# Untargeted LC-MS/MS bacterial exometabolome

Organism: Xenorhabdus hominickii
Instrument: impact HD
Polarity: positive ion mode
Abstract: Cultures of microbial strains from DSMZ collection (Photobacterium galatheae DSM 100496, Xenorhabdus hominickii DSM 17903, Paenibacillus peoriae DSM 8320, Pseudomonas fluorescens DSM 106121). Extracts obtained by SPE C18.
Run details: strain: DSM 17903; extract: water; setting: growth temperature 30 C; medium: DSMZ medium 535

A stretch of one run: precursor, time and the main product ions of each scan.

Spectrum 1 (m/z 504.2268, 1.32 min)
strong (>30%): 133.0227 187.0785 243.1107 244.0701
medium (5-30%): 83.9961 86.0484 129.0268 132.0387 132.0644 171.0446 181.0307 182.0154 197.1004 198.0596 199.0437 216.0726 217.0566 226.0578 227.0425 241.0605 328.0999 373.1245

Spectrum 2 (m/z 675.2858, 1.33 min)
strong (>30%): 332.1311
medium (5-30%): 70.0134 157.0631 185.0629 217.0566 227.0419 235.0695 244.1071 245.0546 314.1182 333.1340 344.1318
weak (<5%): 241.1066 431.2047

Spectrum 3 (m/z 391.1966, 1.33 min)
strong (>30%): 230.1148
medium (5-30%): 86.0487 116.0295 164.0744 194.0877 212.1017 231.1182 248.1278 307.1494 355.1743 373.1862
weak (<5%): 83.9955 102.0106 128.0680 130.0114 215.1136 229.1312 241.0598 242.0782 259.0727 308.1531 356.1788

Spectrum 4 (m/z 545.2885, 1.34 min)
strong (>30%): 215.1131 230.0896
medium (5-30%): 70.0128 86.0486 116.0290 119.0409 129.0635 185.0625 195.0489 199.0795 202.0904 203.0751 213.0614 216.1172 229.1308 231.0928 298.1596 316.1714 331.1474
weak (<5%): 171.0818 230.1331 527.2786

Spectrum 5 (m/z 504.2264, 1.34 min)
strong (>30%): 133.0228 187.0783 197.1002 243.1113 244.0707
medium (5-30%): 83.9962 129.0273 132.0398 132.0640 147.0411 171.0443 182.0152 198.0596 199.0432 213.0614 216.0730 217.0557 226.0585 227.0439 241.0604 328.0992 373.1243

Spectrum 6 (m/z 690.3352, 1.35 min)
strong (>30%): 187.0784 215.1136 244.0708 312.1392 330.1514 401.2294 429.2284
medium (5-30%): 86.0491 187.1152 197.1004 215.0761 217.0564 231.0737 245.0565 262.0846 316.1351 331.1526 344.1321 346.1117 377.1557 475.1610 558.2758

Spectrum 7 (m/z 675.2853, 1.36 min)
strong (>30%): 332.1313
medium (5-30%): 70.0130 157.0641 185.0629 217.0565 227.0414 235.0697 245.0547 333.1342
weak (<5%): 244.1065 314.1185 334.1373 344.1331 431.2065

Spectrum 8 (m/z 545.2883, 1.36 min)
strong (>30%): 215.1135 230.0894
medium (5-30%): 70.0129 86.0484 116.0290 119.0404 129.0631 171.0808 185.0619 195.0475 199.0805 202.0911 203.0754 213.0617 216.1166 229.1315 231.0927 298.1578 316.1714 331.1470
weak (<5%): 74.0092 153.0681

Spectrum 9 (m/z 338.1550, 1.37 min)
strong (>30%): 83.9962 102.0104 130.0114 148.0257 241.1067 258.1349 286.1323
medium (5-30%): 70.0134 86.0484 112.0453 140.0452 157.0735 158.9630 181.0666 199.0811 217.0571 227.0791 241.0591 245.0551 269.1052 285.1503 287.1351

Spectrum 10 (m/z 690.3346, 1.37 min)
strong (>30%): 86.0483 187.0790 215.0771 215.1136 244.0705 262.0828 312.1397 330.1518 401.2303 429.2271
medium (5-30%): 187.1160 197.1010 227.0423 229.0943 245.0544 262.1201 313.1423 331.1550 344.1328 377.1558 475.1626 558.2767

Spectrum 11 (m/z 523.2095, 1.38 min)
strong (>30%): 110.0296 116.0296 120.0403 157.0269 166.0543 185.0270 227.0887 229.1286 230.0539 231.0867 247.0831 276.1154 277.1010 295.1122 328.1143 443.1489
medium (5-30%): 83.9965 101.0266 129.0642 249.0702 294.1287 311.0862

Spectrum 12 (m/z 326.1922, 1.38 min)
strong (>30%): 70.0129 213.0980
medium (5-30%): 83.9960 84.0323 86.0483 98.0156 102.0116 110.0291 116.0304 129.0633 130.0486 155.0487 183.1194 200.1248 213.0603 214.1004 244.1430 272.1168 273.1195 303.0667
weak (<5%): 104.0111 147.0788

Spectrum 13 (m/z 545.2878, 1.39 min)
strong (>30%): 215.1134 230.0898
medium (5-30%): 70.0128 86.0484 116.0291 119.0407 129.0634 185.0624 195.0481 199.0790 202.0915 203.0763 213.0615 216.1174 229.1315 231.0928 316.1715 331.1468
weak (<5%): 133.0223 153.0681 212.0759 527.2765

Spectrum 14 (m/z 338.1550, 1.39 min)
strong (>30%): 83.9959 102.0107 130.0113 148.0252 241.1071 258.1342 286.1329
medium (5-30%): 70.0131 86.0486 112.0445 129.0650 140.0466 157.0745 176.9775 199.0795 217.0558 227.0792 241.0589 245.0543 259.0717 269.1046 287.1366

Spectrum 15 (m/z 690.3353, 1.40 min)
strong (>30%): 187.0793 244.0703 312.1399 330.1513 401.2306 429.2274
medium (5-30%): 86.0491 187.1148 197.0999 215.0762 215.1140 217.0569 227.0419 229.0943 245.0564 262.0832 262.1204 316.1351 331.1542 377.1547 445.1878 558.2751

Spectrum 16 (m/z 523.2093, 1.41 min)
strong (>30%): 83.9964 101.0264 110.0291 120.0407 166.0541 185.0262 185.0629 227.0888 229.1317 230.0533 231.0889 247.0815 249.0685 276.1158 277.1004 295.1128 328.1137 443.1492
medium (5-30%): 86.0484 184.0429 311.0865 358.1263

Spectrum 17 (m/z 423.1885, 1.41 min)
strong (>30%): 128.0681
medium (5-30%): 83.9959 86.0483 102.0104 120.0396 126.0156 129.0676 130.0112 148.0254 164.0741 190.0422 198.0859 212.1035 230.1148 261.1234 303.1380 339.1402
weak (<5%): 231.1177 240.1145 241.0597 304.1427 387.1676

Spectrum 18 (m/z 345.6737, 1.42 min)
strong (>30%): 70.0130 72.0295 86.0486 102.0112 110.0286 116.0291 129.0639 130.0480 147.0774 173.0976 183.0827 199.0805 201.0964 227.0788 229.0946 262.1200
medium (5-30%): 83.9963 84.0321 197.1024 230.0970 244.1064 245.0921

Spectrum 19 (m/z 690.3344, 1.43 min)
strong (>30%): 187.0786 215.1140 244.0709 262.0833 312.1397 330.1516 401.2310
medium (5-30%): 86.0481 187.1149 197.1007 215.0766 217.0561 229.0934 245.0540 262.1199 316.1343 331.1544 344.1320 377.1564 429.2274 445.1871 558.2734

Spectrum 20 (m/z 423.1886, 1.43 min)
strong (>30%): 128.0681
medium (5-30%): 83.9958 86.0490 102.0101 129.0655 130.0114 148.0255 190.0423 212.1033 230.1153 241.0598 261.1254 303.1393 339.1411
weak (<5%): 84.0327 120.0384 164.0744 231.0772 244.0981 259.0707 304.1413 387.1635

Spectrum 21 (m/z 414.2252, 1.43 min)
strong (>30%): 147.0412 244.1068
medium (5-30%): 70.0132 86.0480 127.0476 130.0114 143.0818 148.0440 155.0479 157.1007 159.0435 227.0796 245.1098 284.1075
weak (<5%): 83.9965 171.0469 185.1003 187.0439 196.0352 197.1007 211.0826 243.1117

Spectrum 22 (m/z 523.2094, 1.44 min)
strong (>30%): 86.0490 101.0264 110.0290 120.0395 166.0539 185.0261 185.0624 226.0585 227.0892 229.1312 230.0526 231.0867 247.0822 249.0709 276.1146 277.0988 294.1268 311.0870 328.1140 358.1247 392.1046 443.1495

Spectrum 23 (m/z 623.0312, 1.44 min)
strong (>30%): 540.0029 623.0321
medium (5-30%): 148.0245 197.1002 231.0740 241.0584 259.0714 331.9391 393.9607 413.9670 415.9634 455.9808 475.9883 477.9839 541.0071 558.0142
weak (<5%): 86.0482 203.0757 215.1122 351.9475 457.9779 559.0159

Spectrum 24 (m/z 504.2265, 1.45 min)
strong (>30%): 133.0231 243.1116 244.0710
medium (5-30%): 83.9963 86.0485 102.0102 129.0274 132.0641 147.0417 154.0157 182.0151 187.0788 197.1001 198.0596 199.0448 213.0612 216.0731 226.0582 241.0602 244.1133 245.0722 373.1261

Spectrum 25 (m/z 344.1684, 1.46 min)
strong (>30%): 70.0129 72.0289 83.9962 86.0490 102.0112 110.0283 116.0296 129.0639 130.0475 147.0780 173.0974 183.0842 199.0797 201.0956 227.0815 229.0947 262.1204
medium (5-30%): 84.0325 118.0466 155.0836 196.0325 209.0677

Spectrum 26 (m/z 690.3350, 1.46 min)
strong (>30%): 187.0784 215.1136 244.0701 312.1390 330.1514 401.2301
medium (5-30%): 86.0481 187.1146 197.0997 215.0771 217.0568 227.0427 229.0943 262.0829 262.1217 316.1334 331.1539 344.1317 377.1584 429.2273 445.1846 558.2758

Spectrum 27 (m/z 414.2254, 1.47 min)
strong (>30%): 147.0410 244.1068
medium (5-30%): 70.0132 86.0481 116.0289 127.0478 129.0640 130.0115 143.0821 155.0487 227.0778 243.1123 245.1119
weak (<5%): 83.9958 102.0099 148.0452 156.0433 157.0994 171.0809 197.1003 211.0814 284.1049

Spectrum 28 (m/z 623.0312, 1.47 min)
strong (>30%): 477.9834 540.0026 623.0319
medium (5-30%): 197.1011 231.0737 241.0592 259.0716 331.9392 351.9461 393.9615 413.9675 415.9652 455.9792 475.9875 541.0051 558.0151
weak (<5%): 148.0246 203.0764 215.1128 289.9243 326.1583 457.9772

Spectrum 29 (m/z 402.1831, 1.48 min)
strong (>30%): 70.0130 84.0324 86.0485 116.0296 129.0635 130.0120 133.0230 148.0257 157.0627 171.0812 235.0692 240.1104 373.1597
medium (5-30%): 72.0294 83.9967 102.0105 159.0437 187.0421 217.0568 232.1047 258.1256 332.1310

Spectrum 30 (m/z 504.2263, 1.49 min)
strong (>30%): 133.0227 243.1127 244.0708
medium (5-30%): 83.9953 86.0484 129.0279 132.0388 132.0639 171.0442 182.0160 187.0793 197.1006 198.0588 199.0443 216.0725 226.0581 241.0599 244.1123 245.0723 328.0996 356.0948 373.1250

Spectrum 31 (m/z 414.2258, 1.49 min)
strong (>30%): 147.0405 244.1070
medium (5-30%): 70.0126 86.0483 102.0105 127.0464 129.0633 130.0115 143.0816 155.0486 157.1004 227.0788 245.1112 284.1060
weak (<5%): 110.0282 116.0299 148.0459 159.0432 196.0319 197.1012 211.0824 243.1096

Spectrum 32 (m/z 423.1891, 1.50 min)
strong (>30%): 128.0678
medium (5-30%): 83.9955 84.0320 86.0485 102.0102 120.0413 129.0674 130.0112 148.0247 164.0728 190.0413 212.1020 230.1148 261.1241 303.1374 339.1388
weak (<5%): 110.0276 231.0785 231.1174 241.0590 257.1284 387.1682

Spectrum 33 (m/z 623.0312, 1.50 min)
strong (>30%): 477.9823 540.0031 623.0326
medium (5-30%): 197.1010 231.0743 241.0596 259.0730 331.9384 351.9468 393.9616 413.9679 415.9640 455.9811 475.9883 541.0032 558.0154
weak (<5%): 148.0241 203.0751 215.1134 326.1566 457.9757 559.0144

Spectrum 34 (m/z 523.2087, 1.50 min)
strong (>30%): 83.9961 101.0263 110.0287 120.0409 129.0637 157.0260 166.0524 185.0268 185.0614 227.0899 230.0544 230.1143 247.0802 249.0680 276.1152 277.0695 277.0999 328.1130 358.1233
medium (5-30%): 231.0915 294.1290 443.1478

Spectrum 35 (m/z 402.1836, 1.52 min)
strong (>30%): 72.0291 84.0319 129.0633 133.0225 171.0816
medium (5-30%): 70.0129 83.9966 86.0483 102.0105 116.0286 130.0106 143.0815 148.0250 157.0641 159.0424 187.0431 215.0774 217.0576 232.1049 235.0688 270.1623 373.1610

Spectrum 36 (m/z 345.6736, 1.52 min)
strong (>30%): 72.0296 86.0485 102.0101 110.0286 116.0292 129.0635 147.0772 173.0977 183.0827 199.0807 201.0967 227.0804 229.0946 262.1197
medium (5-30%): 70.0127 83.9953 84.0322 118.0459 130.0481 155.0843 187.1150 200.1121

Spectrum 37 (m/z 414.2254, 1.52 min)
strong (>30%): 147.0412 244.1072
medium (5-30%): 70.0129 86.0488 127.0482 129.0631 130.0117 143.0823 155.0479 157.1011 227.0784 245.1096
weak (<5%): 83.9962 102.0103 116.0277 141.0296 159.0443 187.0434 197.1009 284.1068

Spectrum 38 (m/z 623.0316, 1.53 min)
strong (>30%): 477.9826 540.0029 623.0333
medium (5-30%): 197.1005 231.0737 259.0724 331.9380 351.9477 393.9602 413.9673 415.9638 455.9799 475.9869 541.0048 558.0145
weak (<5%): 148.0253 203.0764 241.0597 289.9241 333.9370 457.9753

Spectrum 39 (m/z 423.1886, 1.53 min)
strong (>30%): 128.0683
medium (5-30%): 83.9954 84.0329 84.9791 86.0484 102.0110 120.0412 129.0654 130.0116 148.0255 164.0756 190.0422 203.0760 212.1031 230.1169 231.0754 261.1246 303.1390 339.1411
weak (<5%): 166.0542 168.0430 259.0742

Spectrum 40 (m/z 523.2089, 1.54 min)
strong (>30%): 83.9964 86.0491 101.0272 110.0292 120.0409 157.0279 166.0551 185.0276 185.0618 215.1128 227.0900 230.0536 230.1118 231.0892 247.0838 249.0700 276.1159 277.0698 277.1022 294.1257 328.1122 392.1016

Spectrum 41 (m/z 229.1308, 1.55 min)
strong (>30%): 86.0483 116.0294
medium (5-30%): 70.0128 117.0331
weak (<5%): 141.0656

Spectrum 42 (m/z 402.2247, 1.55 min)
strong (>30%): 84.0325 86.0484 129.0637 133.0227 171.0809
medium (5-30%): 70.0126 72.0294 83.9954 102.0096 110.0285 116.0293 130.0121 143.0814 148.0247 157.0637 159.0424 187.0441 232.1057 235.0674 240.1114 245.0544 373.1619

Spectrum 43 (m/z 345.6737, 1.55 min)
strong (>30%): 72.0292 86.0483 102.0101 110.0289 116.0294 129.0635 130.0478 147.0779 173.0970 183.0827 199.0798 201.0958 227.0800 229.0939 262.1198
medium (5-30%): 70.0131 83.9958 84.0323 118.0462 155.0842 200.1110 230.0952

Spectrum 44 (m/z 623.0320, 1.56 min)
strong (>30%): 540.0026 623.0322
medium (5-30%): 148.0255 197.1006 203.0746 231.0746 259.0705 331.9391 393.9601 413.9674 415.9627 455.9816 475.9879 477.9840 541.0076 558.0144
weak (<5%): 215.1134 241.0591 289.9250 326.1559 351.9473 457.9763

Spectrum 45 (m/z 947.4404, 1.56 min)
strong (>30%): 603.2975 713.3116 731.3239 947.4399
medium (5-30%): 187.0798 199.0798 217.0935 244.1085 268.1064 318.1488 332.1309 345.1267 369.1648 387.1762 543.2358 604.2999 630.2683 695.3068 703.3339 714.3130 732.3280
weak (<5%): 442.1826

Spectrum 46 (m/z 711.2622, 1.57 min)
strong (>30%): 296.1062 344.1676 413.1942 595.2706
medium (5-30%): 139.0493 167.0498 199.0809 203.0765 227.0785 229.0944 297.1089 321.1401 326.1588 332.1304 345.1725 349.1380 414.1984 450.1890 478.1868 613.2811 614.2875 711.2656

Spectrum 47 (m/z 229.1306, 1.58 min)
strong (>30%): 70.0130 86.0484 116.0292
weak (<5%): 117.0323 141.0671

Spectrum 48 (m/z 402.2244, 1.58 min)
strong (>30%): 86.0485 129.0633 133.0225 171.0816
medium (5-30%): 70.0133 72.0290 83.9963 84.0323 102.0111 110.0305 116.0290 130.0109 143.0828 148.0257 157.0637 159.0431 187.0428 187.0787 215.0790 232.1043 240.1114 373.1610

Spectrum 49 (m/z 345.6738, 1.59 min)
strong (>30%): 70.0130 72.0287 86.0487 102.0103 110.0283 116.0289 129.0636 130.0474 147.0771 173.0976 183.0838 199.0798 201.0965 227.0803 229.0941 262.1191
medium (5-30%): 84.0326 118.0458 142.0862 155.0830 200.1114 244.1075

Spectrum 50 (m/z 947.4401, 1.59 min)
strong (>30%): 603.2990 731.3242 947.4392
medium (5-30%): 199.0803 217.0935 244.1055 332.1325 345.1284 369.1639 387.1743 543.2403 604.3033 612.2646 630.2748 631.2706 695.3002 713.3164 714.3143 732.3301 733.3328
weak (<5%): 187.0779 351.1533

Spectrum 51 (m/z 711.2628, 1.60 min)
strong (>30%): 296.1076 321.1410 344.1697 413.1938
medium (5-30%): 139.0504 167.0498 199.0801 227.0774 229.0945 326.1570 332.1332 345.1695 349.1367 367.1488 414.1982 450.1910 478.1865 595.2701 596.2714 613.2819 614.2834 711.2637

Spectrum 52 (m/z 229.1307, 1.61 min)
strong (>30%): 70.0128 86.0485 116.0294
medium (5-30%): 117.0324 141.0668
weak (<5%): 113.0649 212.0131

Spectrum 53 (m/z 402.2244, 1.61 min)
strong (>30%): 86.0485 129.0634 133.0230 171.0815
medium (5-30%): 70.0127 72.0295 83.9957 84.0322 102.0111 110.0285 116.0294 130.0104 143.0824 148.0251 157.0633 159.0434 215.0776 232.1049 235.0715 240.1110 258.1240 373.1612

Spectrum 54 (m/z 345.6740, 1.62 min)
strong (>30%): 70.0127 72.0294 86.0485 102.0106 110.0295 116.0291 129.0633 130.0474 147.0771 173.0977 183.0831 199.0814 201.0960 227.0803 229.0951 262.1196
medium (5-30%): 83.9965 84.0324 87.9911 187.1163 200.1127 209.0687

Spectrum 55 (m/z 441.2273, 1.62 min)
strong (>30%): 169.1019 197.1008 227.0784 244.1075
medium (5-30%): 70.0129 86.0488 116.0293 130.0116 147.0408 170.1052 173.0968 198.1022 201.0949 213.0972 228.0825 229.0938 230.0903 245.0926 326.1569 441.2281
weak (<5%): 83.9966 329.1664

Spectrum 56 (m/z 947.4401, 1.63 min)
strong (>30%): 603.2968 713.3112 731.3234 947.4405
medium (5-30%): 187.0761 199.0801 217.0937 268.1101 332.1315 345.1270 369.1633 387.1768 543.2368 604.2993 630.2736 695.3013 696.3007 714.3174 732.3278 733.3329
weak (<5%): 244.1064 675.2868

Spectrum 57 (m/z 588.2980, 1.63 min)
strong (>30%): 187.0783 202.0552 285.1016 303.1139
medium (5-30%): 70.0132 86.0488 188.0817 203.0389 229.0957 244.1065 257.1030 258.0883 259.0786 268.0746 275.1176 286.0871 304.1005 356.1823 357.1627 384.1783 385.1651 402.1900

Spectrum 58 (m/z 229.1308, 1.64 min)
strong (>30%): 70.0132 86.0487 116.0296
medium (5-30%): 117.0318
weak (<5%): 110.0294 113.0628 141.0658 212.0112

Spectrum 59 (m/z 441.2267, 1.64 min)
strong (>30%): 169.1017 197.1005 227.0783 244.1067
medium (5-30%): 70.0128 83.9961 86.0483 116.0292 130.0116 147.0414 170.1052 173.0975 198.1021 201.0961 209.0639 213.0977 228.0801 229.0932 230.0905 245.0901 326.1575
weak (<5%): 441.2260

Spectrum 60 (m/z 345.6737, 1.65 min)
strong (>30%): 72.0295 84.0320 86.0485 102.0111 110.0285 116.0291 129.0639 130.0472 147.0780 173.0976 183.0832 199.0793 201.0955 227.0813 229.0953 262.1188
medium (5-30%): 70.0129 83.9956 155.0840 187.1146 215.1126 230.0968

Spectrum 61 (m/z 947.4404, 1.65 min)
strong (>30%): 603.2964 731.3243 947.4395
medium (5-30%): 187.0788 217.0905 332.1304 369.1648 387.1783 543.2424 604.3038 630.2752 695.3000 713.3141 714.3148 732.3267
weak (<5%): 268.1115 345.1255 612.2663 675.2847 703.3254 733.3317 911.4144

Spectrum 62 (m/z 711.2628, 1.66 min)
strong (>30%): 227.0788 296.1078 344.1687 413.1943 595.2730
medium (5-30%): 139.0500 157.0652 167.0483 199.0790 203.0768 229.0929 252.0762 321.1408 332.1290 345.1701 349.1367 414.1981 450.1930 478.1867 596.2788 613.2847 711.2643

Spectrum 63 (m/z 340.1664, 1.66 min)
strong (>30%): 70.0129 83.9960 102.0100 110.0288 130.0115 147.0411 148.0261 155.0586 227.0773 241.1065 244.1058 245.0546 258.1348 266.1044 286.1335 305.1194 323.1307
medium (5-30%): 86.0484 112.0440 217.0568 241.0584 249.0779
